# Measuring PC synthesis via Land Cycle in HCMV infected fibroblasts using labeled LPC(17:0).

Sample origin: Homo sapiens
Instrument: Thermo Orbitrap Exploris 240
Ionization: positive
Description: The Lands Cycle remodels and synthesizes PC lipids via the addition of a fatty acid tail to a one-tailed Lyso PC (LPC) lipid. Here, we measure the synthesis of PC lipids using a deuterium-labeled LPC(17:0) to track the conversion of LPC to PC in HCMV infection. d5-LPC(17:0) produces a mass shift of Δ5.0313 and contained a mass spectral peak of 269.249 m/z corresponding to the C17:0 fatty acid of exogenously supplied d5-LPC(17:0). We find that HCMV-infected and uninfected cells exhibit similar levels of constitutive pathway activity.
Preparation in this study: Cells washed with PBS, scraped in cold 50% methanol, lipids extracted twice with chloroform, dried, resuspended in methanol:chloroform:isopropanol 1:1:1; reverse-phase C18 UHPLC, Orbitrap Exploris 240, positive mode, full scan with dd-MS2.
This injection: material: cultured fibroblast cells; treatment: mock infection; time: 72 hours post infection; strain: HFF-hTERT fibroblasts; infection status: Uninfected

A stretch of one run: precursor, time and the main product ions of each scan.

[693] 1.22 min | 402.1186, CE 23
354.675 ; intensité 1000
307.794 ; intensité 997
258.819 ; intensité 991
379.955 ; intensité 924

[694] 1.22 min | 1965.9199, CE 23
564.014 ; intensité 1000
1422.563 ; intensité 953
909.776 ; intensité 888
1716.928 ; intensité 840
931.252 ; intensité 836
1835.537 ; intensité 822
1190.569 ; intensité 792
215.874 ; intensité 778
341.179 ; intensité 760
229.522 ; intensité 730
324.005 ; intensité 727
459.518 ; intensité 683

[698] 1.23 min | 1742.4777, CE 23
1311.283 ; intensité 1000
225.163 ; intensité 956
241.004 ; intensité 950
1209.435 ; intensité 948
654.979 ; intensité 904
272.140 ; intensité 899
164.211 ; intensité 855
322.846 ; intensité 796

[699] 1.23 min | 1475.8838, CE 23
202.089 ; intensité 1000
522.845 ; intensité 721
520.799 ; intensité 701
540.771 ; intensité 697
962.327 ; intensité 653
486.333 ; intensité 614
430.169 ; intensité 596

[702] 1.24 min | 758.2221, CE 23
299.062 ; intensité 1000
429.088 ; intensité 628
503.107 ; intensité 559
415.037 ; intensité 448
355.070 ; intensité 415
281.051 ; intensité 304
359.029 ; intensité 262
239.094 ; intensité 203
149.045 ; intensité 141
221.085 ; intensité 139
341.018 ; intensité 119
167.055 ; intensité 99
225.043 ; intensité 81
758.227 ; intensité 78
295.103 ; intensité 69
107.967 ; intensité 66
80.948 ; intensité 51
194.155 ; intensité 51
647.756 ; intensité 51
129.062 ; intensité 50
392.741 ; intensité 46
395.768 ; intensité 46
339.002 ; intensité 45
619.024 ; intensité 42

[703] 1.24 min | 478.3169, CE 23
88.978 ; intensité 1000
297.035 ; intensité 813
127.922 ; intensité 785
347.856 ; intensité 735
325.805 ; intensité 717
188.168 ; intensité 688

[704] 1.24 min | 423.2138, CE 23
423.214 ; intensité 1000
83.433 ; intensité 98
94.005 ; intensité 88
56.637 ; intensité 81
51.940 ; intensité 75
54.310 ; intensité 74

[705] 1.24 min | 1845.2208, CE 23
202.089 ; intensité 1000
842.681 ; intensité 709
1738.224 ; intensité 650
262.954 ; intensité 620
1755.299 ; intensité 615
1150.663 ; intensité 610
609.029 ; intensité 606
779.838 ; intensité 597
696.006 ; intensité 580
713.700 ; intensité 576
1346.284 ; intensité 567
735.335 ; intensité 549
341.262 ; intensité 543
235.959 ; intensité 512
269.243 ; intensité 512
186.973 ; intensité 506

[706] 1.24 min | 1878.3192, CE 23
1841.079 ; intensité 1000
1591.155 ; intensité 779
552.063 ; intensité 771
160.271 ; intensité 734
334.517 ; intensité 676
159.130 ; intensité 670

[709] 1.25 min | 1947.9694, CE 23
413.656 ; intensité 1000
1647.568 ; intensité 908
571.771 ; intensité 902
574.065 ; intensité 784
1380.095 ; intensité 770
336.414 ; intensité 754
179.103 ; intensité 720

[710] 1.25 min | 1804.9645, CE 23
1244.398 ; intensité 1000
1352.337 ; intensité 985
1022.895 ; intensité 974
1476.654 ; intensité 968
1306.196 ; intensité 934
1770.640 ; intensité 916
1054.585 ; intensité 841
156.011 ; intensité 825

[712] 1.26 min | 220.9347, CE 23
90.977 ; intensité 1000
96.066 ; intensité 301
104.007 ; intensité 296
126.888 ; intensité 276
165.055 ; intensité 275
116.865 ; intensité 246
